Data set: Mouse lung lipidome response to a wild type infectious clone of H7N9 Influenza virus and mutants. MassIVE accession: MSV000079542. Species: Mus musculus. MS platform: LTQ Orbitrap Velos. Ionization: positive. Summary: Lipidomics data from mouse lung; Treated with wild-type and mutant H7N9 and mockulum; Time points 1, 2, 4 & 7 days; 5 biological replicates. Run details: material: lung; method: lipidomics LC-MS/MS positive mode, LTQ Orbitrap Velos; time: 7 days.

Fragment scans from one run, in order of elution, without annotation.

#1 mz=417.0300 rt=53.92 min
[407.7829 (5); 402.2274 (5); 401.1043 (7); 357.2016 (3); 347.0353 (5); 330.1613 (15); 329.0710 (100); 328.0373 (19); 327.0376 (24); 191.1878 (5)]

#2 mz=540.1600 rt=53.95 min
[419.0323 (41); 303.0565 (41); 302.0595 (34); 301.0588 (100); 299.0616 (33); 285.0452 (33); 284.0484 (29); 283.0483 (80); 151.0416 (54); 149.0449 (72)]

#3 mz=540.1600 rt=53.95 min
[523.1649 (100); 522.2446 (4); 507.1063 (38); 506.1522 (3); 285.0096 (5); 283.9939 (4); 283.0385 (10); 282.0212 (3); 280.9946 (3)]

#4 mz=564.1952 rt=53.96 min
[547.3086 (18); 546.4394 (33); 519.2018 (100); 505.0404 (23); 504.1299 (17); 503.1729 (24); 489.7355 (21); 445.1439 (38); 295.1316 (14); 184.0389 (16)]

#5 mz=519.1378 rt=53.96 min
[415.0359 (10); 359.0293 (11); 344.9762 (37); 326.9657 (11); 299.0619 (100); 281.0512 (84); 225.0429 (11); 221.0844 (13); 167.0553 (16); 149.0449 (75)]

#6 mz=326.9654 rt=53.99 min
[326.9655 (100); 311.9411 (2); 296.9162 (1); 98.9845 (1)]

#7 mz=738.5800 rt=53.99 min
[188.0822 (2); 187.0812 (11); 186.0777 (51); 185.0770 (43); 184.0733 (100); 127.0041 (1); 124.9998 (2)]

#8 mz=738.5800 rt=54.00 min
[679.5100 (9); 500.3981 (1); 499.4917 (1); 187.9991 (3); 187.0034 (16); 186.0059 (55); 185.0179 (47); 184.0157 (100)]

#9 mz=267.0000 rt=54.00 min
[258.9190 (46); 250.9747 (41); 220.9232 (35); 184.0728 (100); 161.0349 (37); 137.9698 (40); 129.0093 (34)]

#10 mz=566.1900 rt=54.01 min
[549.4573 (23); 548.6971 (12); 547.8819 (16); 506.5140 (18); 503.2837 (18); 311.0749 (100); 310.3424 (23); 251.0655 (17); 184.0772 (17); 177.0691 (10)]

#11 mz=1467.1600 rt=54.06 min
[1407.8048 (12); 918.6812 (41); 748.7555 (19); 747.7505 (13); 746.5833 (15); 735.7372 (60); 734.6559 (33); 733.8843 (84); 732.7487 (100); 731.6765 (20)]

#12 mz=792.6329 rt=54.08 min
[774.6040 (3); 734.5969 (47); 733.6454 (2); 732.6569 (2); 651.5464 (78); 607.6462 (4); 552.4790 (2); 526.4023 (3); 482.4363 (1); 183.9782 (100)]

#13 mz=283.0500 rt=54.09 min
[283.0485 (100); 267.0170 (3); 147.0357 (1)]

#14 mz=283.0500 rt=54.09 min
[267.1586 (10); 266.1328 (15); 265.2612 (100); 247.2105 (22); 237.1601 (50); 227.1858 (17); 206.0499 (8); 169.0838 (10); 157.1041 (9); 123.1396 (5)]

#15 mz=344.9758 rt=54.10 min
[327.1153 (100); 303.0127 (85); 285.1993 (12); 282.2442 (11); 271.3135 (28); 267.1590 (21); 241.1833 (32); 224.2263 (13); 191.2182 (15); 123.0807 (15)]

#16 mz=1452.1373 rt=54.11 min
[1393.2491 (5); 917.7145 (10); 748.6937 (14); 736.6233 (5); 735.6664 (11); 734.6392 (65); 732.6709 (11); 719.2466 (5); 718.6428 (100); 717.7123 (9)]

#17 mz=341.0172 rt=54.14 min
[326.0026 (59); 325.0692 (100); 323.3114 (14); 305.3736 (9); 299.2661 (15); 285.3014 (5); 281.3104 (14); 278.2886 (4); 125.1076 (4); 113.0903 (3)]

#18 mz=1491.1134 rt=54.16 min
[757.5693 (97); 756.5793 (100); 749.6906 (10); 748.6108 (9); 698.4979 (14); 697.4960 (17); 574.5907 (11); 573.5073 (15); 552.5308 (3); 551.5235 (3)]

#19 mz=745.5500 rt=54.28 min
[687.6616 (3); 686.5531 (100); 647.6403 (2); 621.7144 (2); 576.7045 (3); 562.6294 (30); 479.1831 (1); 478.3300 (6); 185.0371 (6); 184.0046 (46)]

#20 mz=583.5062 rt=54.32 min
[565.5571 (39); 509.4489 (15); 491.4588 (17); 425.4516 (7); 285.1918 (15); 279.2205 (100); 277.2102 (9); 269.1847 (21); 203.1209 (10); 135.0458 (6)]

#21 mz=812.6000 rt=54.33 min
[794.6028 (2); 753.5402 (1); 628.5469 (2); 627.5387 (52); 497.4030 (1); 341.3457 (1); 261.9998 (3); 185.9697 (7); 184.9684 (19); 183.9951 (100)]

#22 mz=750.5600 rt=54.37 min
[732.5352 (36); 691.5364 (36); 609.5441 (68); 567.5087 (11); 390.2617 (75); 387.2428 (43); 365.2841 (14); 364.2350 (100); 361.2285 (17); 183.9823 (49)]

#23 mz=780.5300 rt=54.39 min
[762.5446 (7); 748.7050 (2); 721.5710 (32); 720.6647 (2); 657.4930 (5); 640.1675 (5); 639.5527 (100); 597.6139 (6); 540.3116 (1); 183.9884 (12)]

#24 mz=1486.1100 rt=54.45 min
[1297.6478 (25); 1244.9867 (7); 1169.1682 (6); 1156.4554 (12); 694.4721 (6); 594.2658 (5); 358.2430 (6); 256.7532 (6); 185.0766 (14); 184.0733 (100)]

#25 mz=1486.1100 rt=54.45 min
[1119.0607 (59); 934.5681 (21); 752.5856 (32); 751.6211 (100); 750.6404 (46); 749.6442 (19); 748.6932 (20); 737.6483 (23); 735.6147 (29); 734.5591 (49)]

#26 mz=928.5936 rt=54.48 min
[910.6034 (100); 893.0651 (39); 869.8230 (31); 868.5148 (24); 778.6078 (22); 777.4677 (20); 734.9532 (30); 604.7689 (28); 489.1718 (25); 478.5397 (22)]

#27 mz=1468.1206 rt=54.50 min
[918.6652 (7); 917.6962 (7); 750.6074 (5); 749.6335 (16); 748.6987 (18); 737.4650 (5); 736.4349 (23); 735.6299 (93); 734.9783 (100); 734.3501 (5)]

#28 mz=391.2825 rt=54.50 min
[391.2804 (41); 293.3033 (100); 292.3026 (1); 149.0233 (18); 109.1019 (2); 95.0863 (1)]

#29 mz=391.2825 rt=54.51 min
[373.3843 (5); 293.2798 (27); 292.2312 (18); 279.7594 (2); 279.0966 (93); 261.0378 (22); 233.0447 (2); 166.9578 (21); 148.9642 (100); 113.0958 (33)]

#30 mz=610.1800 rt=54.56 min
[415.0373 (9); 400.9849 (15); 355.0698 (100); 299.0618 (22); 285.0096 (43); 281.0512 (20); 239.0947 (15); 221.0841 (31); 184.0733 (26); 149.0449 (22)]
